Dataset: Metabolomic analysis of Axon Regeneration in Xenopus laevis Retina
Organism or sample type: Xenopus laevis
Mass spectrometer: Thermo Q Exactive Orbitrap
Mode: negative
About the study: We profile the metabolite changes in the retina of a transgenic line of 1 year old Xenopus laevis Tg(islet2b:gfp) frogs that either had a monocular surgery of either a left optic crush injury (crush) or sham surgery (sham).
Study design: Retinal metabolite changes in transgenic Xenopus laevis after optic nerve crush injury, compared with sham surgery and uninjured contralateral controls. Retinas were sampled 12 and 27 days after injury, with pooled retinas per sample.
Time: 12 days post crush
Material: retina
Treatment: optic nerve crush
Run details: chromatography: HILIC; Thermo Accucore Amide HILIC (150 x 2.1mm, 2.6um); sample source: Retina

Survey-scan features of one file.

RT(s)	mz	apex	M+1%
249	187.8604	4.2e4	-
249	196.8108	2.3e4	-
249	107.9927	2.1e4	-
249	191.8545	6.0e3	-
250	144.9909	2.6e4	-
250	213.8024	5.0e3	-
250	185.8651	4.8e3	-
250	124.9539	2.8e3	-
251	189.8575	3.7e4	-
251	157.8716	2.0e4	-
251	150.0412	1.6e4	-
251	174.9553	1.2e4	-
251	139.0009	1.2e4	-
251	145.9408	8.2e3	-
251	204.9436	5.5e3	-
251	239.7603	5.0e3	-
251	130.9826	4.6e3	-
251	203.9467	4.0e3	-
251	87.7206	3.5e3	-
251	238.8580	3.2e3	-
251	94.9893	2.6e3	-
251	131.0352	2.6e3	-
252	123.9010	5.2e4	-
252	200.8049	5.0e4	-
252	190.9279	4.2e4	-
252	189.9310	4.0e4	-
252	186.0013	3.9e4	-
252	128.9586	3.4e4	-
252	170.8701	2.9e4	-
252	172.8671	2.5e4	-
252	180.8990	2.4e4	-
252	179.9021	2.0e4	-
252	125.8980	1.9e4	-
252	169.8732	1.9e4	-
252	148.9489	1.7e4	-
252	235.9259	1.7e4	-
252	194.9881	1.5e4	-
252	307.9609	1.4e4	-
252	305.9634	1.4e4	-
252	258.8191	1.4e4	-
252	171.8702	1.4e4	-
252	179.8412	1.3e4	-
252	102.9556	1.2e4	-
252	253.8268	1.2e4	-
252	256.8219	1.1e4	-
252	155.9696	9.7e3	-
252	197.8005	9.4e3	-
252	265.8511	9.3e3	-
252	314.1125	9.2e3	-
252	127.8963	8.7e3	-
252	107.9846	8.6e3	-
252	195.8037	8.3e3	-
252	297.8692	8.2e3	-
252	220.8140	8.0e3	-
252	182.8961	8.0e3	-
252	172.9934	8.0e3	-
252	218.8169	7.9e3	-
252	261.8134	7.1e3	-
252	241.7578	6.7e3	-
252	105.9592	6.6e3	-
252	126.8800	6.6e3	-
252	219.8450	6.6e3	-
252	299.8663	6.3e3	-
252	181.8992	5.9e3	-
252	352.0729	5.8e3	-
252	594.3224	5.3e3	-
252	309.9585	5.1e3	-
252	221.8421	4.7e3	-
252	243.7553	4.7e3	-
252	260.8161	4.6e3	-
252	135.9119	3.9e3	-
252	119.9459	3.4e3	-
252	117.0195	3.2e3	-
252	87.7157	3.2e3	-
252	168.8747	2.8e3	-
253	161.8415	5.5e4	-
253	248.9605	4.2e4	-
253	137.0081	2.8e4	-
253	195.8052	2.6e4	-
253	197.8024	2.5e4	-
253	316.9481	2.1e4	-
253	129.9747	1.2e4	-
253	161.8490	1.2e4	-
253	170.9434	1.1e4	-
253	238.9316	9.9e3	-
253	384.9358	9.6e3	-
253	150.9460	8.0e3	-
253	789.4333	7.0e3	-
253	109.9817	6.9e3	-
253	87.7173	6.2e3	-
253	157.9668	5.7e3	-
253	231.0708	5.2e3	-
253	127.0004	4.8e3	-
253	174.8641	4.8e3	-
253	208.0694	3.5e3	-
253	125.8830	3.5e3	-
254	162.8336	4.2e3	-
255	197.8020	2.8e4	-
257	159.8443	4.8e4	-
257	128.9585	1.6e4	-
257	81.9769	5.8e3	-
258	236.0958	3.3e4	14
258	223.8491	2.6e4	-
258	180.9724	2.5e4	-
258	179.8413	2.5e4	-
258	177.8441	2.4e4	-
258	102.9556	2.2e4	-
258	163.8461	2.0e4	-
258	148.9488	1.9e4	-
258	203.8439	1.9e4	-
258	92.9268	1.8e4	-
258	248.9604	1.5e4	-
258	209.0613	1.3e4	-
258	211.8305	1.2e4	-
258	138.9200	1.1e4	-
258	215.8682	1.1e4	-
258	107.9846	9.7e3	-
258	224.0771	9.6e3	-
258	140.9170	8.4e3	-
258	157.8621	7.9e3	-
258	231.9315	7.7e3	-
258	104.9527	7.1e3	-
258	159.8592	6.3e3	-
258	199.7748	6.1e3	-
258	181.8367	5.8e3	-
258	129.9934	5.3e3	-
258	217.8597	5.2e3	-
258	121.0032	5.2e3	-
258	199.8321	5.1e3	-
258	172.0640	5.1e3	-
258	165.8432	4.7e3	-
258	125.8719	4.5e3	-
258	114.0163	4.3e3	-
258	108.9008	4.1e3	-
258	166.0171	4.1e3	-
258	131.9904	3.9e3	-
258	199.8348	3.8e3	-
258	387.0781	3.6e3	-
258	223.0834	3.3e3	-
258	166.8358	3.3e3	-
258	789.4510	3.2e3	-
258	172.0267	3.1e3	-
259	84.9499	4.2e4	-
259	138.8591	2.9e4	-
259	173.0843	2.9e4	-
259	172.0840	2.2e4	-
259	94.9238	1.2e4	-
259	137.0081	1.1e4	-
259	217.8652	8.7e3	-
259	110.9988	7.5e3	-
259	127.8962	6.8e3	-
259	153.9912	6.4e3	-
259	112.9868	5.8e3	-
259	87.7155	4.8e3	-
259	368.0840	3.4e3	-
259	199.8425	2.8e3	-
260	568.2685	2.0e4	-
260	199.7995	2.0e4	-
260	197.8440	4.0e3	-
260	131.9892	2.8e3	-
260	167.8360	2.7e3	-
260	87.7131	2.7e3	-
261	197.7693	5.0e3	-
261	486.0683	2.5e3	-
264	157.8716	7.5e3	-
267	144.9909	1.7e4	-
267	87.7172	4.4e3	-
268	195.8057	4.2e4	-
268	172.0835	1.2e4	-
268	210.0709	6.8e3	-
268	172.0938	5.3e3	-
268	197.8180	4.7e3	-
268	87.7185	3.3e3	-
268	222.8111	3.0e3	-
268	411.1885	2.6e3	-
269	82.9705	3.3e4	-
270	166.8331	1.6e4	-
270	208.0590	6.4e3	-
270	199.8139	3.4e3	-
270	197.7917	3.0e3	-
271	180.8990	2.9e4	-
271	172.8671	2.6e4	-
271	223.8492	2.4e4	-
271	174.0451	2.3e4	-
271	189.9310	2.3e4	-
271	161.8490	2.0e4	-
271	102.9556	1.9e4	-
271	179.9021	1.8e4	-
271	128.9585	1.8e4	-
271	92.9268	1.7e4	-
271	176.0422	1.4e4	-
271	171.8703	1.4e4	-
271	148.9489	1.3e4	-
271	194.1029	1.3e4	-
271	253.8269	1.1e4	-
271	267.8482	8.9e3	-
271	94.9239	8.8e3	-
271	110.8979	6.6e3	-
271	197.7330	4.6e3	-
271	273.8273	4.4e3	-
271	197.8226	4.2e3	-
271	174.8642	4.2e3	-
271	154.8977	4.1e3	-
271	208.8395	3.6e3	-
271	602.3026	3.0e3	-
272	166.8324	5.4e4	-
272	163.8386	5.0e4	-
272	211.0647	4.4e4	-
272	195.8149	4.2e4	-
272	197.8112	3.2e4	-
272	497.7264	3.0e4	-
272	499.7233	2.9e4	11
272	138.8591	2.7e4	-
272	125.8992	2.4e4	-
272	169.8732	2.2e4	-
272	172.0911	1.5e4	-
272	495.7295	1.4e4	-
272	256.8219	1.2e4	-
272	165.8356	1.0e4	-
272	423.2074	9.4e3	27
272	197.7798	8.8e3	-
272	195.7838	7.8e3	-
272	569.2718	7.8e3	-
272	208.0694	7.8e3	-
272	503.7173	7.5e3	-
272	211.0583	5.7e3	-
272	197.8381	5.6e3	-
272	201.8064	5.5e3	-
272	409.1915	5.4e3	-
272	197.8813	4.6e3	-
272	277.1306	4.6e3	-
272	170.8325	3.7e3	-
272	387.0782	3.3e3	-
272	382.1577	3.2e3	-
272	329.1527	3.1e3	-
272	203.9466	3.1e3	-
272	199.8152	3.0e3	-
273	250.1116	3.9e4	16
273	222.0800	3.3e4	-
273	157.8717	9.9e3	-
273	238.0929	9.8e3	-
273	299.8662	5.5e3	-
273	225.8970	4.1e3	-
273	169.8328	3.3e3	-
274	197.8025	4.9e4	-
274	197.8035	4.0e4	-
274	84.9499	3.9e4	-
274	199.7997	2.2e4	-
274	187.8604	1.3e4	-
274	177.8647	4.7e3	-
274	395.1759	4.6e3	-
274	124.9903	4.5e3	-
275	195.8063	3.2e4	-
275	180.9724	2.8e4	-
275	162.8354	1.5e4	-
275	199.8005	1.5e4	-
275	248.9605	1.4e4	-
275	258.8190	1.2e4	-
275	162.8417	9.1e3	-
275	184.0741	8.9e3	-
275	164.8387	8.7e3	-
275	181.8382	5.5e3	-
275	127.8689	4.3e3	-
275	425.2043	3.8e3	-
275	159.9786	3.3e3	-
275	87.7165	3.3e3	-
275	199.7933	2.9e3	-
275	131.9894	2.8e3	-
276	82.9706	4.1e4	-
277	156.0556	4.3e3	-
277	201.7964	3.5e3	-
277	224.8032	2.8e3	-
279	170.8700	5.4e4	-
279	190.9278	4.0e4	-
279	180.9723	3.4e4	-
279	180.8989	3.3e4	-
279	187.8604	2.3e4	-
279	223.8491	2.1e4	-
279	248.9604	2.1e4	-
279	179.8412	1.9e4	-
279	174.9553	1.6e4	-
279	174.0450	1.6e4	-
279	189.8574	1.5e4	-
279	182.8960	1.1e4	-
279	126.8799	1.1e4	-
279	146.9376	1.1e4	-
279	316.9481	1.1e4	-
279	137.0081	9.7e3	-
279	265.8510	8.8e3	-
279	136.9087	8.7e3	-
279	176.0420	8.5e3	-
279	204.9435	6.7e3	-
279	225.7955	6.4e3	-
279	128.8770	5.9e3	-
279	208.0592	5.2e3	-
279	129.9748	4.4e3	-
279	197.7333	3.5e3	-
279	173.8673	3.0e3	-
279	222.8109	2.9e3	-
279	239.7602	2.8e3	-
279	87.7205	2.7e3	-
279	300.0314	2.5e3	-
280	96.9589	5.2e3	-
283	469.7126	2.0e4	-
283	231.8181	3.0e3	-
283	197.7710	2.8e3	-
284	84.9499	2.4e4	-
284	167.8359	3.3e3	-
284	456.6737	3.0e3	-
285	415.6471	1.7e4	-
285	179.8412	1.6e4	-
285	465.7187	8.6e3	-
285	208.9341	5.2e3	-
285	162.8424	5.2e3	-
285	117.9999	4.1e3	-
285	184.8858	4.0e3	-
285	199.7756	3.8e3	-
285	166.8356	3.1e3	-
285	440.6848	2.7e3	-
286	181.8382	5.1e3	-
287	195.8152	2.8e4	-
287	195.7837	5.3e3	-
287	195.8396	3.6e3	-
289	173.0843	6.9e3	-
289	105.9592	4.3e3	-
289	454.6766	4.3e3	-
290	439.6843	4.2e4	-
290	443.6784	3.0e4	-
290	413.6500	2.3e4	-
290	437.6874	2.2e4	-
290	411.6530	2.1e4	-
290	471.7096	1.1e4	-
290	409.6561	7.8e3	-
290	221.8003	7.4e3	-
290	417.6441	7.3e3	-
290	452.6796	4.3e3	-
290	167.8359	3.5e3	-
290	87.7169	2.7e3	-
291	180.8990	2.7e4	-
291	180.9724	2.6e4	-
291	105.0181	1.0e4	-
291	189.8574	9.3e3	-
291	267.8481	6.0e3	-
291	473.7065	5.2e3	-
293	104.9527	6.1e3	-
293	172.9405	3.5e3	-
294	157.8715	3.2e3	-
295	179.8411	7.6e3	-
296	82.9528	3.6e4	-
296	180.9724	3.1e4	4
296	92.9268	2.9e4	-
296	218.0931	2.8e4	-
296	102.9556	2.7e4	-
296	105.0181	1.6e4	-
296	94.9238	1.5e4	-
296	93.0067	1.2e4	-
296	128.9585	1.1e4	-
296	126.8799	6.3e3	-
296	116.0028	4.6e3	-
296	125.8718	3.2e3	-
296	220.7974	3.0e3	-
296	789.4674	2.6e3	-
297	441.6813	5.0e4	-
297	197.8125	3.1e4	-
297	467.7156	2.1e4	-
297	248.9604	2.0e4	-
297	316.9480	1.2e4	-
297	445.6754	1.1e4	-
297	214.1345	6.6e3	-
297	384.9357	5.3e3	-
297	150.8857	4.9e3	-
297	244.0956	4.9e3	-
297	140.9117	4.1e3	-
297	127.0002	3.7e3	-
297	129.9747	3.7e3	-
297	420.6026	3.2e3	-
297	237.8612	3.1e3	-
297	447.6725	2.6e3	-
297	332.9221	2.5e3	-
299	416.6084	2.5e3	-
300	146.9377	5.0e3	-
300	418.6053	4.2e3	-
300	218.8003	2.8e3	-
302	170.9435	8.6e3	-
302	179.8412	6.4e3	-
302	80.9730	4.0e3	-
305	134.8650	4.4e4	-
305	87.7233	2.8e3	-
307	198.8079	3.7e4	-
307	102.9556	2.9e4	-
307	92.9267	2.9e4	-
307	94.9238	1.4e4	-
307	189.9309	1.4e4	-
307	187.8603	1.3e4	-
307	174.9553	1.2e4	-
307	170.9434	9.1e3	-
307	104.9526	9.0e3	-
307	93.0067	7.5e3	-
307	137.0079	5.7e3	-
307	164.8387	3.8e3	-
